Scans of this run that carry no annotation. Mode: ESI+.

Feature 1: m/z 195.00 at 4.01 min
{79.056, 439}
{93.072, 48}
{95.048, 145}
{108.061, 205}
{121.075, 326}
{131.085, 565}
{135.048, 172}
{135.082, 287}
{149.099, 543}
{149.131, 121}
{159.078, 374}
{163.080, 568}
{165.056, 127}
{177.089, 999}
{177.111, 131}

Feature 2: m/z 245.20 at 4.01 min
{114.063, 999}

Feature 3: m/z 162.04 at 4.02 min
{73.028, 999}
{82.011, 109}
{98.960, 74}
{116.047, 100}
{116.071, 244}
{120.088, 81}
{126.895, 21}
{144.062, 22}

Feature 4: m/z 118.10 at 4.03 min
{55.056, 45}
{55.935, 81}
{58.065, 999}
{59.072, 346}
{59.930, 73}
{71.928, 235}
{72.077, 51}
{72.936, 424}
{76.931, 79}
{89.939, 249}
{91.053, 25}

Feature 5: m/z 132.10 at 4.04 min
{55.933, 65}
{62.928, 55}
{71.928, 89}
{71.938, 59}
{72.928, 157}
{72.939, 286}
{73.936, 37}
{86.095, 155}
{89.941, 98}
{90.902, 999}
{113.957, 102}

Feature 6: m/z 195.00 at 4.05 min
{55.017, 32}
{72.935, 73}
{107.084, 88}
{108.051, 88}
{114.963, 137}
{121.082, 748}
{136.044, 50}
{149.075, 999}
{149.107, 208}

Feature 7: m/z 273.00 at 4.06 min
{199.108, 999}

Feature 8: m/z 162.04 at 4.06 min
{70.064, 201}
{73.028, 999}
{98.959, 167}
{116.073, 380}
{134.068, 65}
{144.064, 67}

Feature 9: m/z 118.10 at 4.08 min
{55.933, 177}
{56.944, 83}
{58.065, 999}
{59.072, 287}
{71.930, 210}
{72.936, 508}
{76.931, 49}
{89.937, 166}
{91.056, 36}

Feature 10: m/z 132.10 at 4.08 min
{55.933, 86}
{62.928, 101}
{72.933, 267}
{73.935, 84}
{73.942, 49}
{86.094, 32}
{86.098, 64}
{89.943, 32}
{90.903, 999}
{90.938, 22}
{90.948, 33}

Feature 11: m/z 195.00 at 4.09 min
{93.063, 54}
{94.069, 97}
{121.080, 308}
{149.075, 999}
{167.085, 47}
{177.069, 136}

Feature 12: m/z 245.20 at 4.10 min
{173.079, 999}

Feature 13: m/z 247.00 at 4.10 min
{98.059, 49}
{143.853, 59}
{172.866, 97}
{185.050, 67}
{192.974, 171}
{205.985, 247}
{229.044, 999}

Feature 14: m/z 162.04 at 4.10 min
{55.934, 29}
{58.943, 44}
{60.078, 45}
{70.064, 178}
{73.028, 999}
{99.969, 58}
{102.092, 97}
{116.070, 337}
{134.068, 22}

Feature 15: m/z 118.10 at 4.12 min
{55.933, 167}
{56.941, 68}
{58.065, 999}
{58.956, 31}
{59.073, 324}
{59.931, 50}
{71.929, 220}
{72.078, 26}
{72.935, 524}
{76.928, 53}
{89.938, 188}

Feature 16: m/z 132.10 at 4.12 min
{55.935, 152}
{56.933, 48}
{71.929, 121}
{72.936, 422}
{73.939, 103}
{86.096, 118}
{90.053, 30}
{90.903, 999}
{90.975, 45}

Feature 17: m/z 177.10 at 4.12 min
{55.934, 63}
{66.039, 29}
{72.935, 51}
{77.035, 32}
{90.901, 23}
{91.053, 57}
{93.032, 23}
{93.065, 139}
{94.071, 23}
{94.899, 128}
{121.026, 26}
{121.079, 300}
{121.085, 167}
{129.064, 27}
{131.083, 27}
{131.927, 41}
{133.058, 41}
{149.020, 142}
{149.028, 110}
{149.075, 999}
{160.075, 30}
{167.078, 46}
{167.097, 46}

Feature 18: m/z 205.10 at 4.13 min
{55.931, 38}
{81.949, 46}
{91.055, 152}
{107.963, 26}
{115.055, 367}
{116.046, 28}
{116.058, 27}
{117.057, 347}
{118.068, 443}
{121.028, 42}
{130.064, 174}
{131.076, 262}
{132.077, 241}
{132.100, 29}
{133.055, 73}
{142.060, 159}
{143.073, 168}
{144.080, 308}
{146.058, 705}
{159.064, 32}
{159.090, 168}
{159.108, 128}
{160.076, 999}
{163.957, 220}
{170.057, 33}
{187.085, 130}
{188.069, 763}
{191.969, 123}

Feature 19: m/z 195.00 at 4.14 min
{93.063, 81}
{94.070, 128}
{121.080, 372}
{149.075, 999}
{167.085, 69}
{177.070, 159}

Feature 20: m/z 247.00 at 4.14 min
{146.062, 771}
{147.069, 281}
{200.993, 329}
{203.003, 661}
{205.983, 999}
{205.996, 749}
{229.046, 527}

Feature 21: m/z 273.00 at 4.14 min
{171.954, 999}

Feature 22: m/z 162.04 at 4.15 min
{70.061, 29}
{70.067, 181}
{73.028, 999}
{77.036, 100}
{79.055, 20}
{89.040, 64}
{99.970, 93}
{106.063, 23}
{116.053, 49}
{116.068, 198}
{126.965, 77}
{134.060, 263}

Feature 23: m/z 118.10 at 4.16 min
{55.934, 97}
{56.052, 31}
{57.891, 22}
{58.065, 999}
{59.073, 250}
{59.929, 24}
{71.929, 141}
{72.081, 32}
{72.936, 409}
{89.939, 151}

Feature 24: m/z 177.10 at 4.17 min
{55.935, 117}
{56.940, 59}
{72.936, 260}
{73.944, 51}
{93.069, 76}
{94.070, 136}
{94.903, 76}
{96.962, 145}
{114.977, 63}
{115.053, 84}
{117.934, 348}
{121.079, 111}
{135.055, 23}
{149.022, 524}
{149.075, 999}
{160.078, 99}

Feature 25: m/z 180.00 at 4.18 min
{180.115, 999}

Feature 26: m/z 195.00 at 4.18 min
{93.063, 52}
{94.069, 90}
{121.080, 281}
{149.075, 999}
{167.085, 44}
{177.070, 128}

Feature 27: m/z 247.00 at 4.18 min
{114.963, 553}
{167.060, 222}
{173.065, 226}
{200.987, 487}
{211.053, 999}
{229.115, 520}

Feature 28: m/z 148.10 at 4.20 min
{120.075, 999}

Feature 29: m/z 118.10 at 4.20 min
{55.053, 23}
{55.934, 79}
{56.051, 40}
{56.942, 26}
{58.065, 999}
{59.072, 273}
{71.927, 93}
{72.082, 62}
{72.937, 279}
{89.937, 81}
{89.942, 22}

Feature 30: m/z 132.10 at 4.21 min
{55.019, 34}
{55.931, 220}
{62.929, 287}
{67.050, 111}
{67.058, 37}
{69.070, 113}
{71.929, 77}
{72.936, 999}
{73.936, 117}
{82.954, 41}
{86.065, 42}
{86.095, 698}
{90.902, 719}
{90.939, 151}
{113.964, 169}
{113.977, 145}

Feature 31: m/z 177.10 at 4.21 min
{55.935, 242}
{56.941, 81}
{65.040, 412}
{72.937, 276}
{77.039, 236}
{84.962, 149}
{91.058, 154}
{94.064, 392}
{96.964, 159}
{121.028, 355}
{141.095, 128}
{149.021, 999}
{149.030, 131}
{149.061, 131}
{149.077, 526}
{177.101, 573}

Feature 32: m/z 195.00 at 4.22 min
{93.063, 60}
{94.068, 78}
{121.080, 271}
{149.075, 999}
{167.083, 58}
{177.070, 115}

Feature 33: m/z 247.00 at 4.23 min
{124.087, 134}
{167.070, 310}
{181.055, 323}
{211.055, 349}
{229.063, 999}
{229.075, 681}

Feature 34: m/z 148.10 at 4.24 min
{130.025, 999}

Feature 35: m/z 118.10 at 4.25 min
{55.054, 139}
{55.934, 118}
{56.047, 66}
{58.065, 999}
{59.072, 254}
{59.933, 45}
{71.929, 298}
{72.082, 83}
{72.937, 418}
{76.929, 51}
{89.939, 103}
{91.054, 28}

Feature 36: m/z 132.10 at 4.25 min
{55.933, 85}
{56.933, 39}
{62.926, 28}
{67.934, 107}
{71.929, 125}
{72.931, 172}
{72.938, 106}
{73.937, 153}
{86.096, 223}
{90.904, 999}
{90.940, 91}
{113.958, 37}

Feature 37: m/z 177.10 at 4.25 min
{55.933, 182}
{56.943, 136}
{59.930, 47}
{65.039, 146}
{71.927, 51}
{72.936, 360}
{90.906, 230}
{91.054, 172}
{93.035, 348}
{94.897, 176}
{96.960, 364}
{117.935, 261}
{121.035, 463}
{121.078, 199}
{131.086, 344}
{135.921, 491}
{149.022, 999}
{149.079, 698}

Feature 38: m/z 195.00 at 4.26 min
{93.064, 46}
{94.070, 59}
{121.080, 267}
{149.076, 999}
{167.084, 40}
{177.071, 123}

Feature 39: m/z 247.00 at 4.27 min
{167.033, 640}
{185.058, 449}
{229.001, 749}
{229.051, 999}
{229.137, 999}

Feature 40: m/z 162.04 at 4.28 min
{70.067, 223}
{73.028, 999}
{116.044, 45}
{116.069, 296}
{117.054, 90}
{134.064, 97}
{144.049, 152}

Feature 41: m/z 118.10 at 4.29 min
{55.059, 104}
{55.934, 116}
{57.057, 26}
{58.065, 999}
{59.072, 206}
{59.930, 27}
{71.929, 169}
{72.082, 131}
{72.936, 411}
{76.933, 23}
{89.939, 109}
{91.050, 25}

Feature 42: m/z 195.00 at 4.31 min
{93.065, 72}
{94.070, 94}
{121.080, 294}
{135.051, 33}
{139.124, 60}
{149.076, 999}
{167.086, 90}
{167.121, 40}
{177.071, 135}
{177.086, 28}

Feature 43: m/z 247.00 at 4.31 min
{127.036, 177}
{132.986, 181}
{139.030, 185}
{142.062, 499}
{156.080, 588}
{171.098, 205}
{173.037, 103}
{184.076, 567}
{188.072, 287}
{188.973, 503}
{201.018, 222}
{201.025, 371}
{205.982, 150}
{212.070, 922}
{229.027, 79}
{229.069, 198}
{229.125, 237}
{230.084, 999}

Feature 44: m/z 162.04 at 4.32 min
{55.936, 54}
{70.064, 180}
{73.029, 999}
{91.053, 34}
{99.971, 72}
{116.045, 58}
{116.070, 402}
{144.049, 345}
{144.065, 65}

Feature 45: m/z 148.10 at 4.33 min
{84.045, 999}
{91.054, 208}
{102.036, 440}

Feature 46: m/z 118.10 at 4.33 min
{55.934, 115}
{56.940, 23}
{58.064, 999}
{58.088, 31}
{59.072, 232}
{71.927, 178}
{72.080, 64}
{72.937, 504}
{89.937, 175}
{91.055, 38}
{100.943, 91}

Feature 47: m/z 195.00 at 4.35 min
{93.062, 72}
{94.072, 92}
{107.049, 20}
{121.080, 204}
{136.044, 53}
{149.075, 999}
{163.067, 33}
{167.082, 46}
{167.096, 25}
{177.069, 157}

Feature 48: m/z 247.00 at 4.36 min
{131.066, 324}
{144.085, 113}
{188.968, 389}
{189.072, 519}
{228.941, 428}
{229.036, 999}
{229.115, 285}

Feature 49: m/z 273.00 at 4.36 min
{273.098, 588}
{273.128, 940}
{273.150, 353}
{273.168, 999}

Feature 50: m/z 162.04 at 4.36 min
{55.041, 29}
{57.934, 45}
{63.022, 47}
{70.065, 244}
{73.028, 999}
{77.040, 95}
{82.012, 36}
{89.038, 112}
{106.067, 20}
{116.048, 338}
{116.070, 358}
{116.085, 106}
{134.064, 172}
{144.042, 408}

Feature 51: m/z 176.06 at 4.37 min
{55.933, 999}

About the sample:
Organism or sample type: Mus musculus
Mass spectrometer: ABI Sciex 5600 TripleTOF
Study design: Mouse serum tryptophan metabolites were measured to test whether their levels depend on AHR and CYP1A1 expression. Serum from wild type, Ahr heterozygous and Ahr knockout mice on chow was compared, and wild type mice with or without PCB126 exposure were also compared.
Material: serum
Genotype: wild type
Treatment: none (chow diet)
Project: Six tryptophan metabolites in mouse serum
